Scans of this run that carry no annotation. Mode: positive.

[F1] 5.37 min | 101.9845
56.9654: 10000, 70.0130: 1307, 79.0183: 5156, 88.0235: 2605

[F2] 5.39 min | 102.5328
56.9654: 10000, 70.0130: 1787, 79.0183: 4841, 88.0234: 2479

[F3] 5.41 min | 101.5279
56.9654: 10000, 70.0131: 1720, 79.0183: 5210, 88.0235: 1489

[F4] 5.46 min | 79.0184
51.7550: 509, 53.3120: 599, 61.0113: 748, 63.9984: 5093, 71.0596: 1588, 79.0217: 10000

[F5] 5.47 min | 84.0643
56.0502: 10000

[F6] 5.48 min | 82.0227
56.9654: 10000, 79.0184: 791

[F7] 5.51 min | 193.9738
56.9654: 465, 58.0658: 2761, 107.0493: 1726, 135.0440: 10000, 152.9473: 346, 170.9577: 510, 176.0702: 334

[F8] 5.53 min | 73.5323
52.8350: 572, 56.0502: 10000, 56.0582: 1351, 57.0343: 4470, 57.0706: 1282, 71.8521: 702

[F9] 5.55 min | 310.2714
62.9375: 69, 110.8505: 74, 179.8823: 83, 263.9019: 114, 268.9205: 102, 286.9304: 519, 310.2715: 10000

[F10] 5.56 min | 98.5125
56.9655: 10000, 70.0657: 301

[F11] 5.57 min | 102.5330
56.9655: 10000, 70.0131: 1317, 79.0184: 5049, 88.0235: 2203

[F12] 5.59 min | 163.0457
80.9455: 520, 84.9601: 655, 105.0335: 776, 116.9664: 951, 122.0193: 997, 138.0342: 800, 139.9819: 1593, 140.0297: 10000, 163.0457: 6460

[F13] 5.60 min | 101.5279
56.9655: 10000, 70.0131: 1606, 79.0183: 4875, 88.0235: 1575

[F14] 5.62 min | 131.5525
69.0705: 475, 78.9974: 587, 80.9930: 434, 86.0968: 9414, 97.0079: 1118, 99.0035: 5190, 104.0089: 321, 122.0193: 10000

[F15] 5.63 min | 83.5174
52.3052: 2455, 56.0502: 10000, 71.5650: 3725, 76.9287: 2409

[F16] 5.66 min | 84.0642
56.0502: 10000, 67.0547: 439

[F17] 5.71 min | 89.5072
61.0291: 1725, 70.0657: 379, 72.0448: 558, 72.0813: 10000

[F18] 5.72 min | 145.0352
60.9871: 354, 62.9297: 426, 78.9974: 555, 97.0079: 1083, 104.0086: 371, 121.9662: 1131, 122.0192: 10000, 145.0351: 1835

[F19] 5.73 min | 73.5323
55.0550: 4258, 56.0501: 10000, 57.0343: 3962, 57.6412: 662, 70.8331: 677, 71.7957: 1140

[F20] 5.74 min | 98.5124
56.9655: 10000, 70.0657: 399

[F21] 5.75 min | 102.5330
56.9655: 10000, 70.0130: 1044, 79.0183: 3706, 88.0235: 1638

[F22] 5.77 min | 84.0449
56.0502: 1987, 84.0448: 10000

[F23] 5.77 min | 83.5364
56.0501: 10000, 62.4525: 1658, 77.6115: 1656

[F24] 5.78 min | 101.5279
56.9654: 10000, 59.0610: 325, 70.0131: 1652, 79.0183: 4917, 88.0235: 1576

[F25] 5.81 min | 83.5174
56.0502: 10000, 57.0159: 3767, 62.0875: 3446

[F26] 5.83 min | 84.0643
56.0502: 10000, 67.0547: 435, 69.9647: 2169

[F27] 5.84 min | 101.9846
56.9655: 10000, 70.0130: 1192, 79.0183: 5322, 88.0235: 2644

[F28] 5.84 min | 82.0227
53.6683: 457, 56.9655: 10000, 71.0850: 505, 71.3940: 905, 76.5157: 1157

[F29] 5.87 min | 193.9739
58.0658: 2779, 70.0410: 404, 107.0493: 2131, 135.0439: 10000

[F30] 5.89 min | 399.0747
56.9654: 2017, 84.9601: 953, 95.0493: 353, 105.0337: 6577, 149.0595: 5732, 179.0013: 1543, 197.0119: 8462, 202.0175: 302, 215.0223: 2296, 220.0277: 1411, 267.0530: 1208, 371.0791: 1732, 399.0742: 10000

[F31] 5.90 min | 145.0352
60.9871: 376, 62.9297: 522, 78.9975: 532, 97.0078: 1170, 104.0087: 390, 121.9661: 1271, 122.0192: 10000, 145.0351: 2057

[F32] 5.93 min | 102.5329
56.9655: 10000, 70.0130: 1017, 79.0183: 4031, 88.0235: 1803

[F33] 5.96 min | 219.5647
53.0393: 404, 56.9655: 1392, 95.0494: 1083, 105.0337: 10000, 106.0370: 571, 163.0276: 580, 179.0013: 941, 197.0120: 3008, 215.0223: 743

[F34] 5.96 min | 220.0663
53.0393: 571, 56.9655: 1475, 95.0494: 1140, 105.0337: 10000, 106.0370: 903, 163.0275: 670, 179.0012: 726, 197.0120: 2825, 215.0224: 800

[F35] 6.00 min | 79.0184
53.7501: 522, 60.2666: 632, 60.3714: 576, 61.0113: 1414, 63.9985: 4863, 67.3469: 558, 69.6799: 684, 71.2752: 2087, 74.2956: 511, 79.0217: 10000

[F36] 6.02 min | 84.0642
56.0502: 10000

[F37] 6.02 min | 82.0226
56.9654: 10000, 60.9625: 533, 79.0190: 627

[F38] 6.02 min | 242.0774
56.9654: 1197, 57.9160: 606, 84.9601: 10000, 105.0336: 964, 200.9944: 1239, 210.8694: 598, 219.0621: 977, 228.0677: 5122

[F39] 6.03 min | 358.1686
56.9650: 709, 263.1307: 504, 281.1418: 643, 291.1256: 310, 317.1412: 3025, 326.1469: 3066, 335.1522: 10000, 337.6551: 1522, 346.6605: 595, 353.1627: 1891, 358.1682: 2363

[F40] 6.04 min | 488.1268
158.9272: 2170, 176.9384: 1410, 200.9382: 687, 218.9486: 1725, 236.9583: 355, 281.1409: 315, 335.1527: 1636, 403.0726: 762, 419.1050: 1609, 421.0854: 398, 428.8516: 353, 437.1144: 1794, 447.0992: 10000, 460.1311: 312, 465.1094: 8975, 488.1263: 3494

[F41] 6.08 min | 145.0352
60.9871: 360, 62.9296: 649, 78.9975: 560, 97.0079: 1278, 104.0085: 415, 121.9661: 1492, 122.0192: 10000, 145.0350: 2286

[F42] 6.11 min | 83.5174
55.7527: 1564, 56.0501: 3996, 62.9132: 1491, 70.5530: 10000

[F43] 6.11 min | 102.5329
56.9655: 10000, 70.0131: 1444, 79.0183: 4458, 88.0235: 1737

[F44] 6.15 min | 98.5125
56.9655: 10000, 57.0454: 379, 70.0657: 388

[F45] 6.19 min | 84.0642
56.0502: 10000, 67.0549: 374

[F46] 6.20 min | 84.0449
56.0502: 2156, 84.0448: 10000

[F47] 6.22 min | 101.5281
56.9655: 10000, 59.0610: 454, 70.0131: 1558, 79.0183: 4841, 88.0235: 1659

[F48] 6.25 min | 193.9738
58.0658: 2522, 107.0494: 1742, 135.0440: 10000, 176.0705: 302

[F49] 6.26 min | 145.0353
60.9872: 346, 62.9297: 887, 78.9975: 707, 97.0079: 1350, 104.0087: 333, 121.9662: 2002, 122.0193: 10000, 145.0351: 2423

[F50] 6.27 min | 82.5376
53.0355: 1931, 55.0550: 10000, 62.0256: 2649, 73.0364: 1908

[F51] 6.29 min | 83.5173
56.0501: 10000

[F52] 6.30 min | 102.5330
56.9655: 10000, 70.0131: 1443, 79.0183: 3931, 88.0234: 2603

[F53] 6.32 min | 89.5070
61.0291: 1360, 72.0451: 1324, 72.0813: 10000

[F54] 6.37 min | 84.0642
56.0501: 10000, 64.0465: 306, 67.0548: 350

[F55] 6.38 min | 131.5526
69.0703: 491, 86.0968: 10000, 97.0080: 806, 99.0035: 3154, 122.0193: 6060

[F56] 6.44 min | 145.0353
60.9870: 321, 62.9297: 1188, 78.9975: 665, 84.9600: 320, 97.0079: 1272, 103.9557: 408, 104.0087: 424, 121.9662: 2462, 122.0193: 10000, 140.0299: 309, 145.0351: 2487

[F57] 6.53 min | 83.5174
56.0501: 10000, 64.3092: 5289, 71.5942: 9027, 76.4046: 5336

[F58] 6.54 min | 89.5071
61.0291: 1282, 72.0451: 1481, 72.0813: 10000

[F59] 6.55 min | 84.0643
56.0502: 10000, 67.0548: 498

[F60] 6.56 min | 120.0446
74.0603: 1009, 102.0916: 10000, 103.0549: 534, 120.0445: 2828

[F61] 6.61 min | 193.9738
58.0658: 2340, 107.0493: 1834, 135.0440: 10000, 152.9466: 305, 170.9573: 316, 179.1059: 548

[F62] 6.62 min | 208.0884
84.9601: 10000, 102.9705: 1503, 120.9809: 370, 125.9863: 1802, 143.9967: 2397, 167.0127: 903

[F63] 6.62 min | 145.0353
60.9871: 309, 62.9297: 1528, 78.9976: 598, 84.9601: 319, 97.0079: 1290, 103.9558: 491, 104.0087: 432, 121.9662: 3328, 122.0193: 10000, 145.0351: 2632

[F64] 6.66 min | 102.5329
56.9654: 10000, 70.0132: 1180, 79.0183: 3882, 88.0236: 1735

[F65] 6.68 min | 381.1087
69.9138: 9800, 104.8605: 1123, 115.8947: 1033, 171.0632: 10000, 293.0143: 1099, 341.7703: 1320

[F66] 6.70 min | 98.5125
56.9655: 10000, 70.0657: 645

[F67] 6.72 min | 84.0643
56.0502: 10000, 61.0655: 362, 80.9834: 337

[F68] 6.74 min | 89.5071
61.0290: 1528, 72.0449: 1510, 72.0813: 10000

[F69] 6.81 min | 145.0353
60.9872: 390, 62.9297: 2003, 78.9975: 754, 84.9602: 372, 97.0079: 1057, 103.9557: 598, 104.0090: 435, 121.9663: 4602, 122.0193: 10000, 140.0298: 425, 145.0351: 2277

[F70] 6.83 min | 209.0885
56.9655: 729, 57.0706: 531, 84.9601: 10000, 85.9633: 1261, 102.9705: 1410, 125.9861: 1586, 126.9896: 734, 143.9967: 1940, 145.0005: 996, 167.0125: 643

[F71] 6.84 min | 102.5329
56.9655: 10000, 70.0132: 1098, 79.0183: 4304, 88.0235: 2108

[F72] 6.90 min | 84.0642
56.0501: 10000

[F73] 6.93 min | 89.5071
50.9071: 305, 61.0290: 704, 72.0448: 1455, 72.0813: 10000

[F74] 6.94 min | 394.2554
177.0564: 299, 269.1976: 262, 273.1147: 261, 282.1308: 346, 394.2574: 10000

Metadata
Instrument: Q Exactive Plus
Sample: method: C18 reverse phase, positive mode, Q Exactive Plus; extract: methanol/dichloromethane/ethyl acetate/acetonitrile 1:1:1:1; setting: city: Rio Linda; material: backyard soil; state: CA
Title: Universtiy of Oklahoma USA soils 2019
Keywords: soil, citizen science
